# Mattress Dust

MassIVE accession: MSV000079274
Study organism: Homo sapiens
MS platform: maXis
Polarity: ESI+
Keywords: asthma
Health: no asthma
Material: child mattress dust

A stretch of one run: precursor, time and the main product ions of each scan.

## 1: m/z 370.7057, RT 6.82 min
Strong (33-100%): [268.2632]
Medium (8-33%): [254.2478	269.2665]
Weak (0-8%): [150.0511	211.2067	255.2490	257.1444	270.2699	275.1545]

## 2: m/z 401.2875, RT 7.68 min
Strong (33-100%): [296.2948	401.2870]
Medium (8-33%): [297.2974]
Weak (0-8%): [298.3029]

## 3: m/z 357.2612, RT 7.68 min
Strong (33-100%): [357.2610]
Medium (8-33%): [296.2945]
Weak (0-8%): [282.2784	297.2984]

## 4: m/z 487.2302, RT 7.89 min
Strong (33-100%): [487.2313]
Medium (8-33%): [142.9383	419.1768]
Weak (0-8%): [365.1425	367.2787	383.1545	401.1648	407.2731	437.1829]

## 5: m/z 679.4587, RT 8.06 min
Strong (33-100%): [679.4589]
Weak (0-8%): [677.3538]

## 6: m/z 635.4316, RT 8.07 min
Strong (33-100%): [635.4335]

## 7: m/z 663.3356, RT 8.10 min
Strong (33-100%): [663.3345]
Weak (0-8%): [543.3869	563.3934]

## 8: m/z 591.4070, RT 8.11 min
Strong (33-100%): [591.4067]

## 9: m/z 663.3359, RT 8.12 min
Strong (33-100%): [663.3361]
Weak (0-8%): [543.3886]

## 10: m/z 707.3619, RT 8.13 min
Strong (33-100%): [707.3594]
Weak (0-8%): [587.4152	605.4202]

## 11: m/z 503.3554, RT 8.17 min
Strong (33-100%): [503.3564]
Weak (0-8%): [435.1475]

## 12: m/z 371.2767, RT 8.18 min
Strong (33-100%): [310.3104	371.2766]
Medium (8-33%): [311.3145	354.3362]
Weak (0-8%): [106.0847	283.2625	309.2801	312.3200	355.3417]

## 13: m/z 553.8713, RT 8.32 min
Strong (33-100%): [551.3560	552.3570]
Medium (8-33%): [133.0858	144.0794	166.0893	177.1125	289.1606	333.1906]

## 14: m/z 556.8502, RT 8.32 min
Strong (33-100%): [556.8486]
Medium (8-33%): [144.0754]

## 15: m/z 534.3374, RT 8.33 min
Strong (33-100%): [534.3349]
Weak (0-8%): [144.0780	166.0896	177.1105	188.1035	333.1897	377.2115	531.3261	531.8226	532.3912]

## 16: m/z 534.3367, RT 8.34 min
Strong (33-100%): [534.3343]
Weak (0-8%): [133.0848	144.0768	166.0901	177.1122	221.1393	333.1891	531.3799	531.8307	532.3918]

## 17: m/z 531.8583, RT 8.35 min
Strong (33-100%): [133.0851	144.0787	177.1131	221.1388	333.1902	377.2154]

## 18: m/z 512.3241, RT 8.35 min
Strong (33-100%): [512.3225]
Medium (8-33%): [133.0864	177.1115]
Weak (0-8%): [144.0762	289.1619	333.1893	377.2107	422.2449	509.3161	509.8167]

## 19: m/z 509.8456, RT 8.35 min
Strong (33-100%): [507.3279	508.3347]
Medium (8-33%): [133.0862	144.0758	166.0898	177.1116	289.1606	333.1893	375.2021	377.2122]

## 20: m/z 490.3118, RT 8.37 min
Strong (33-100%): [490.3116]
Weak (0-8%): [133.0856	144.0756	177.1101	289.1634	333.1924	377.2129	487.3103	487.3562	488.3596]

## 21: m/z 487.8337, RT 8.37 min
Strong (33-100%): [117.0909	133.0865	144.0781	166.0883	177.1116	221.1456	289.1640	333.1892	377.2184	421.2399]

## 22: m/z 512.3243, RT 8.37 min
Strong (33-100%): [512.3231]
Medium (8-33%): [133.0878	289.1625	377.2155	509.3407	509.8138]
Weak (0-8%): [144.0773	177.1170	188.0971	375.1930]

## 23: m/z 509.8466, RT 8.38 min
Strong (33-100%): [507.3282	508.3311]
Medium (8-33%): [133.0885	221.1352	333.1898]
Weak (0-8%): [155.0991	171.0633	177.1118	331.1789	421.2191]

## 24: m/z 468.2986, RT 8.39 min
Strong (33-100%): [468.2983]
Medium (8-33%): [133.0863]
Weak (0-8%): [166.0893	177.1153	221.1380	289.1563	333.1892	385.1807	465.2944	466.2879]

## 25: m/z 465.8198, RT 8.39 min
Strong (33-100%): [133.0870	463.3042	464.3045]
Medium (8-33%): [144.0773	177.1119	289.1619	333.1877	377.2068	399.2691	419.2282]

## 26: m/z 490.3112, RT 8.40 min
Strong (33-100%): [490.3106]
Medium (8-33%): [177.1113	333.1906	487.3636	487.7974]
Weak (0-8%): [377.2110]

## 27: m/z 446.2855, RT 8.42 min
Strong (33-100%): [446.2847]
Weak (0-8%): [133.0860	144.0763	177.1116	221.1384	289.1624	333.1858	421.2450	443.7741	444.2791]

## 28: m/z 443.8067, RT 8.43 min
Strong (33-100%): [133.0849	144.0752	166.0879	177.1114	233.0701	277.0898	333.1830	375.2136]
Medium (8-33%): [289.1621]

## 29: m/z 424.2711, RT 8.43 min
Strong (33-100%): [424.2701]
Medium (8-33%): [133.0807	377.2198	421.7680	422.2612]
Weak (0-8%): [309.2749]

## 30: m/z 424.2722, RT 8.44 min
Strong (33-100%): [324.3241	424.2698]
Medium (8-33%): [133.0847	221.1451	309.2784	385.1754	421.7679]
Weak (0-8%): [177.1118]

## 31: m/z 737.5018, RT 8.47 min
Strong (33-100%): [737.5013]

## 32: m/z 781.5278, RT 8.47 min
Strong (33-100%): [781.5266]

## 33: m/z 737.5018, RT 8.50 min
Strong (33-100%): [737.5019]
Weak (0-8%): [737.4080]

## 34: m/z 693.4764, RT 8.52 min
Strong (33-100%): [693.4759]

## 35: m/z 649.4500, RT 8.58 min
Strong (33-100%): [649.4489]
Weak (0-8%): [561.3918]

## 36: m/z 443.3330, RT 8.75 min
Strong (33-100%): [443.3326]
Medium (8-33%): [309.2779]
Weak (0-8%): [310.2863]

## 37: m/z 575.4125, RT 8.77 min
Strong (33-100%): [575.4115]

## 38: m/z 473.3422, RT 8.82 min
Strong (33-100%): [473.3428]
Weak (0-8%): [133.0850]

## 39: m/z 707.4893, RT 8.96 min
Strong (33-100%): [707.4911]
Weak (0-8%): [707.1849]

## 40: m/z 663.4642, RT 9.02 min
Strong (33-100%): [663.4654]
Weak (0-8%): [457.3496]

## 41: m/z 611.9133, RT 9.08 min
Strong (33-100%): [133.0863	144.0781	166.0894	177.1117	377.2122]
Medium (8-33%): [131.0698	188.1045	221.1371	289.1563	333.1866]

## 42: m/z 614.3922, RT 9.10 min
Strong (33-100%): [614.3921]
Medium (8-33%): [133.0865]
Weak (0-8%): [144.0750	166.0893	177.1131	333.1872	535.3017]

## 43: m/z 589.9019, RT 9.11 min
Strong (33-100%): [133.0859	144.0795	166.0903	177.1116	221.1375	333.1878	377.2107]
Medium (8-33%): [331.1720	399.2726	421.2431]

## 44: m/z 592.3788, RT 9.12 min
Strong (33-100%): [592.3780]
Weak (0-8%): [133.0888	166.0889	188.1006	289.1599	377.2120	421.2253]

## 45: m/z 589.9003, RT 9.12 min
Strong (33-100%): [133.0866	144.0767	177.1098	178.1173	289.1660	333.1917]
Medium (8-33%): [166.0874	221.1384	419.2276	463.2548]

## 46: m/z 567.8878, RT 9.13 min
Strong (33-100%): [133.0860	144.0765	166.0904	177.1128	188.1038	333.1891	377.2160]
Medium (8-33%): [155.0959	289.1654	375.2007]

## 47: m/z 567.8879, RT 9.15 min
Strong (33-100%): [102.0682	133.0862	144.0760	177.1123	377.2160	421.2461]
Medium (8-33%): [199.1248	239.1534	331.1802	333.1898]

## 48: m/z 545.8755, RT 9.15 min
Strong (33-100%): [133.0853	144.0780	166.0909	177.1110	188.1005	333.1890	377.2173]
Medium (8-33%): [289.1619	419.2260	523.2577]

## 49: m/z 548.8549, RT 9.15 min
Strong (33-100%): [548.8547]
Medium (8-33%): [144.0781]
Weak (0-8%): [133.0862	166.0892	177.1127	289.1595	333.1856	334.1945	375.2013	377.2155]

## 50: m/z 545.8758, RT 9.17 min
Strong (33-100%): [133.0855	144.0763	166.0881	177.1126	188.0999	333.1901	377.2149	525.2964]
Medium (8-33%): [221.1383	419.2295]

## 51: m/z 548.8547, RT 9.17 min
Strong (33-100%): [548.8532]
Weak (0-8%): [133.0844	144.0760	166.0893	177.1110	333.1886	375.2031	377.2120	421.2510	547.1688]

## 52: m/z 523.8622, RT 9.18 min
Strong (33-100%): [133.0856	144.0759	166.0904	177.1120	221.1386	289.1665	333.1883	377.2126]
Medium (8-33%): [102.0677	188.1059]

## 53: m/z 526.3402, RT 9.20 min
Strong (33-100%): [526.3395]
Weak (0-8%): [133.0860	144.0760	166.0900	177.1130	188.1008	210.1174	333.1904	377.2129	524.3348]

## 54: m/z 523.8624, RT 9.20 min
Strong (33-100%): [133.0866	144.0764	166.0892	177.1115	333.1881	377.2142]
Medium (8-33%): [178.1127	221.1397	289.1624	375.1973]

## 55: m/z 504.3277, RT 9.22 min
Strong (33-100%): [504.3272]
Weak (0-8%): [133.0867	144.0752	166.0905	177.1125	289.1608	333.1896	377.2131	481.2646	501.8173]

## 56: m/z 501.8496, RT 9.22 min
Strong (33-100%): [133.0860	144.0750	166.0893	177.1119	333.1889	377.2137]
Medium (8-33%): [188.1023	419.2221	421.2394	481.2591]

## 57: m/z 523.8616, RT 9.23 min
Strong (33-100%): [133.0859	144.0776	155.0959	177.1129	333.1921	377.2074]

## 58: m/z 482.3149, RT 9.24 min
Strong (33-100%): [482.3143]
Weak (0-8%): [133.0867	166.0884	177.1124	221.1361	289.1647	333.1888	377.2158	419.2222	479.3054]

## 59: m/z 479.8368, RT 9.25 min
Strong (33-100%): [133.0863	144.0753	166.0889	177.1133	289.1624	333.1894	377.2148	437.2355]
Medium (8-33%): [221.1402	419.2224]

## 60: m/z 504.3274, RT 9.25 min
Strong (33-100%): [504.3260]
Medium (8-33%): [133.0875	144.0765]
Weak (0-8%): [166.0883	177.1121	331.1743	333.1850	377.2173	481.2558	501.3844]

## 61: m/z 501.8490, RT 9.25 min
Strong (33-100%): [133.0876	289.1613	333.1879	377.2154	457.3210]

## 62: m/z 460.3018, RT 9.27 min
Strong (33-100%): [460.3014]
Weak (0-8%): [133.0864	144.0776	166.0931	177.1118	377.2154	421.2387	437.2404	457.2950	457.7938]

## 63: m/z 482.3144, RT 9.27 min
Strong (33-100%): [482.3142]
Medium (8-33%): [133.0864	377.2137]
Weak (0-8%): [144.0749	166.0918	177.1108	289.1621	333.1862	419.2171	479.8040]

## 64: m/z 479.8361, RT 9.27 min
Strong (33-100%): [133.0865	166.0870	177.1130	221.1398	333.1887	377.2153]
Medium (8-33%): [144.0758	289.1661	378.2095	437.2346]

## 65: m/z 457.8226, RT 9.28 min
Strong (33-100%): [133.0863	144.0769	166.0929	177.1120	289.1625	377.2119]
Medium (8-33%): [333.1914	375.1984	421.2446	437.2378]

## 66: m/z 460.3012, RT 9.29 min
Strong (33-100%): [460.2997]
Weak (0-8%): [133.0865	166.0844	177.1109	289.1594	333.1873	377.2141	413.2876	437.2383	457.2922]

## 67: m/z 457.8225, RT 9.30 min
Strong (33-100%): [117.0901	131.0676	133.0842	144.0766	177.1114	221.1392	333.1840	377.2115	413.2876	437.2315]

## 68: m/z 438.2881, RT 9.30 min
Strong (33-100%): [438.2853]
Medium (8-33%): [133.0858	435.7807]
Weak (0-8%): [144.0735	333.1840	377.2100	435.2820]

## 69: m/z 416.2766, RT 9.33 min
Strong (33-100%): [145.0224	413.7701	416.2772]
Medium (8-33%): [144.0766]

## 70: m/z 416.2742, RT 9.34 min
Strong (33-100%): [233.0704	278.0987	325.3116	391.7521	413.7764	414.2644	416.2730]

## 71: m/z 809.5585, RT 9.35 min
Strong (33-100%): [809.5571]

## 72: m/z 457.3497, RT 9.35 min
Strong (33-100%): [457.3491]
Weak (0-8%): [457.2894]

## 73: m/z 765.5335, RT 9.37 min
Strong (33-100%): [765.5325]
Weak (0-8%): [391.2470]

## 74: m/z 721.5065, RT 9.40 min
Strong (33-100%): [721.5062]

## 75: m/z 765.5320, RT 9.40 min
Strong (33-100%): [765.5317]

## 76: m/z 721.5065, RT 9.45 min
Strong (33-100%): [721.5038]

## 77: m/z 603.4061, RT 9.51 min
Strong (33-100%): [603.4058]
Weak (0-8%): [545.3991	546.4047	600.4510	601.4644]

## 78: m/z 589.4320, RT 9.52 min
Strong (33-100%): [589.4318]

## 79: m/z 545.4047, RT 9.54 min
Strong (33-100%): [545.4051]
Weak (0-8%): [545.3377]

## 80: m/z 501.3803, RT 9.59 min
Strong (33-100%): [501.3801]
Weak (0-8%): [501.3119]

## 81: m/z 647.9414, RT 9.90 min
Strong (33-100%): [144.0778	166.0879	177.1129]
Medium (8-33%): [221.1396]

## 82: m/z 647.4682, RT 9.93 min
Strong (33-100%): [647.4678]
Weak (0-8%): [133.0827]

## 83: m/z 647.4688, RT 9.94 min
Strong (33-100%): [647.4684]
Weak (0-8%): [133.0865]

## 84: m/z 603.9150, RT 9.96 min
Strong (33-100%): [133.0841	177.1114	215.1116	221.1341	243.0989	275.1298	289.1047	289.1612	303.1280	318.1838]

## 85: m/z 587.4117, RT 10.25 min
Strong (33-100%): [587.4140]
Medium (8-33%): [587.3161]

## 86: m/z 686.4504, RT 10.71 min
Strong (33-100%): [686.4522]
Medium (8-33%): [144.0774	166.0862	177.1128]
Weak (0-8%): [133.0849	232.1298	421.2469]

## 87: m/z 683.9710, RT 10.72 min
Strong (33-100%): [133.0856	144.0757	166.0910	177.1118	188.1044	210.1160	221.1414	421.2376]

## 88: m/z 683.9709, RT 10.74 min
Strong (33-100%): [133.0853	144.0762	166.0884	177.1100]

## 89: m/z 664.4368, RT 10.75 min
Strong (33-100%): [664.4356]
Weak (0-8%): [133.0873	144.0761	166.0869	177.1110	221.1389	232.1365	333.1904	377.2209	421.2437]

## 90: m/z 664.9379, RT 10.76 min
Strong (33-100%): [664.9368]
Weak (0-8%): [133.0874	144.0764	166.0877	177.1092	188.1053	221.1379	377.2132]

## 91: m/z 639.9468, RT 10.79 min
Strong (33-100%): [117.0966	133.0856	144.0752	166.0885	177.1122	188.1014	333.1875	334.1859	377.2145	421.2465]

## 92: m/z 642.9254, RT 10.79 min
Strong (33-100%): [642.9245]
Medium (8-33%): [144.0772]
Weak (0-8%): [133.0877]

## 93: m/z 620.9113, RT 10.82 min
Strong (33-100%): [620.9092]
Medium (8-33%): [188.0999]
Weak (0-8%): [144.0770	177.1135	421.2403]

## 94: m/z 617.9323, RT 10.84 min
Strong (33-100%): [133.0853	144.0785	166.0913	175.0988	177.1116	333.1852	377.2133	615.4432]
Medium (8-33%): [131.0708	613.3416]

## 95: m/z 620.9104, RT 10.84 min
Strong (33-100%): [620.9124]
Medium (8-33%): [144.0757	166.0950	613.3361]
Weak (0-8%): [177.1115]

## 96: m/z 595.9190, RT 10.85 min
Strong (33-100%): [133.0862	144.0777	166.0875	177.1117	178.1141]

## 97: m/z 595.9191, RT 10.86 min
Strong (33-100%): [133.0863	134.0977	144.0757	166.0890	177.1116	221.1362	377.2090	421.2334	429.2801	569.3119]

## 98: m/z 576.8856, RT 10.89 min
Strong (33-100%): [576.8840]
Medium (8-33%): [133.0878	144.0778	166.0877	177.1151	377.2154]

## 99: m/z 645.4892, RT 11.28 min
Strong (33-100%): [645.4890]

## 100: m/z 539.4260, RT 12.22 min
Strong (33-100%): [539.4264]
